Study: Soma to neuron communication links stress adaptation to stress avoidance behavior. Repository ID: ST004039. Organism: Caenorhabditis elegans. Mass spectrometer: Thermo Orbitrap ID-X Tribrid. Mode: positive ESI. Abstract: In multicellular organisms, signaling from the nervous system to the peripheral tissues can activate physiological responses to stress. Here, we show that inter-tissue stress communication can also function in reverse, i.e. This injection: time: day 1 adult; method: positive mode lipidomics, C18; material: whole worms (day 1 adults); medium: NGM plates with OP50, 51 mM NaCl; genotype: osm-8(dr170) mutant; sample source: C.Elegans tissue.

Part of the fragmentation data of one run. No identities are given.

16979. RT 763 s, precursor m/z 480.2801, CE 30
<peaks>
59.060 / 821
63.043 / 775
88.112 / 999
150.766 / 679
151.735 / 765
</peaks>

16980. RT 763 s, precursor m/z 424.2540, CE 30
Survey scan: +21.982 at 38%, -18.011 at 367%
<peaks>
57.076 / 607
89.059 / 999
148.257 / 673
263.105 / 745
</peaks>

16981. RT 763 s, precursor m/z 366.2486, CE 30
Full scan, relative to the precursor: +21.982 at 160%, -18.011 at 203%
<peaks>
96.942 / 877
122.087 / 999
294.166 / 929
329.780 / 928
</peaks>

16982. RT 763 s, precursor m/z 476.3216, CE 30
<peaks>
60.006 / 728
88.112 / 999
113.060 / 816
240.134 / 816
252.977 / 763
261.084 / 693
304.974 / 809
373.964 / 846
</peaks>

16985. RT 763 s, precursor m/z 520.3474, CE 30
<peaks>
88.112 / 999
102.128 / 759
111.080 / 752
215.503 / 872
341.522 / 627
</peaks>

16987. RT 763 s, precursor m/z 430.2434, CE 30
<peaks>
74.096 / 364
81.015 / 280
88.112 / 999
102.128 / 480
</peaks>

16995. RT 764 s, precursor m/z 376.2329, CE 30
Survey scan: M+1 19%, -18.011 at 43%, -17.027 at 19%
<peaks>
60.931 / 332
88.112 / 999
97.065 / 416
99.044 / 394
107.131 / 306
153.124 / 296
</peaks>

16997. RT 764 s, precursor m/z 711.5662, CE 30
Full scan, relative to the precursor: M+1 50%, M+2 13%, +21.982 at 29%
<peaks>
76.261 / 110
76.489 / 134
85.851 / 114
233.066 / 112
241.578 / 111
570.545 / 999
</peaks>

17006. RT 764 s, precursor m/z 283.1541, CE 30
<peaks>
50.956 / 896
64.057 / 948
64.390 / 982
85.910 / 999
167.511 / 937
</peaks>

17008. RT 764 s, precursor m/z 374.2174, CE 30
<peaks>
71.389 / 446
88.112 / 999
127.110 / 450
174.714 / 449
</peaks>

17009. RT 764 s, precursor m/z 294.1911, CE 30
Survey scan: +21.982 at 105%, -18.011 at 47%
<peaks>
62.973 / 793
80.928 / 924
81.999 / 935
110.881 / 821
254.743 / 999
</peaks>

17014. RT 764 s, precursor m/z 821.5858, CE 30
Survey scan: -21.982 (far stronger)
<peaks>
86.096 / 35
184.073 / 999
</peaks>

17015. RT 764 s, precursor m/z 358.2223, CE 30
<peaks>
60.540 / 246
62.396 / 282
88.112 / 999
139.929 / 318
204.052 / 299
</peaks>

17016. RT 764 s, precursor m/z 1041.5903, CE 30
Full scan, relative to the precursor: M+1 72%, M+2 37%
<peaks>
191.267 / 794
379.904 / 999
451.577 / 786
771.876 / 856
</peaks>

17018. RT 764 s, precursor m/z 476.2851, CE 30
<peaks>
59.060 / 999
88.112 / 922
117.134 / 611
176.885 / 487
213.954 / 608
459.220 / 570
</peaks>

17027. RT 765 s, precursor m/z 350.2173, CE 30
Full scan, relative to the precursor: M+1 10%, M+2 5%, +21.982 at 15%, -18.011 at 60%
<peaks>
54.742 / 933
63.584 / 999
73.336 / 963
119.377 / 972
134.655 / 994
254.681 / 972
</peaks>

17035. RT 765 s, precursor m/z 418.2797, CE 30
<peaks>
59.060 / 459
61.091 / 288
88.112 / 999
123.079 / 356
170.846 / 354
206.245 / 347
</peaks>

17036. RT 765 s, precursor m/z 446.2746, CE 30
<peaks>
59.061 / 440
88.112 / 999
102.127 / 391
154.983 / 353
341.825 / 315
</peaks>

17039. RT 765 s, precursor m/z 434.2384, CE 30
<peaks>
59.060 / 328
88.112 / 999
97.065 / 384
160.208 / 334
194.788 / 313
334.286 / 357
373.400 / 325
</peaks>

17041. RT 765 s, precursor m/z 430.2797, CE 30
<peaks>
60.201 / 312
66.655 / 295
78.427 / 373
88.112 / 999
91.664 / 374
114.541 / 326
165.448 / 354
166.256 / 362
166.277 / 331
</peaks>

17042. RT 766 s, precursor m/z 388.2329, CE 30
<peaks>
59.060 / 140
67.624 / 146
73.491 / 171
88.112 / 999
103.976 / 145
119.528 / 146
</peaks>

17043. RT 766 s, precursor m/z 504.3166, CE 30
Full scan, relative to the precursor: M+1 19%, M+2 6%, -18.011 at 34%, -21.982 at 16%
<peaks>
59.060 / 661
76.016 / 371
88.112 / 999
99.044 / 392
102.127 / 422
219.250 / 369
343.121 / 354
</peaks>

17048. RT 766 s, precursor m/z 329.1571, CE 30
<peaks>
60.318 / 840
64.225 / 739
66.503 / 849
70.745 / 877
81.029 / 791
96.284 / 838
97.952 / 825
127.656 / 999
221.306 / 820
255.123 / 913
</peaks>

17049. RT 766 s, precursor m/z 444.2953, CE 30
<peaks>
53.958 / 354
86.045 / 332
88.112 / 999
102.128 / 387
356.678 / 334
</peaks>

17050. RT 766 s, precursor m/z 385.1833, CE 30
<peaks>
58.086 / 495
88.112 / 999
97.065 / 879
156.850 / 530
</peaks>

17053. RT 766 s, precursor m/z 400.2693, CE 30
<peaks>
56.621 / 554
60.416 / 568
66.139 / 545
88.112 / 996
102.128 / 999
142.572 / 610
</peaks>

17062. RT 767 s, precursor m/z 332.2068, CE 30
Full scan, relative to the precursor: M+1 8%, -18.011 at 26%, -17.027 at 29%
<peaks>
88.112 / 999
90.926 / 501
169.085 / 514
281.242 / 449
</peaks>

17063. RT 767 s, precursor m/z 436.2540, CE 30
<peaks>
55.698 / 105
71.086 / 204
75.770 / 109
78.225 / 97
79.763 / 95
111.356 / 110
111.807 / 95
149.023 / 999
167.034 / 172
</peaks>

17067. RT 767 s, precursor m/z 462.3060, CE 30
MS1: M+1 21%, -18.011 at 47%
<peaks>
59.060 / 440
88.112 / 999
102.127 / 562
137.096 / 371
256.310 / 354
</peaks>

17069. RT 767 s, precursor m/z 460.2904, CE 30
<peaks>
88.112 / 999
102.128 / 644
119.085 / 799
122.906 / 348
135.081 / 428
159.065 / 731
383.318 / 398
</peaks>
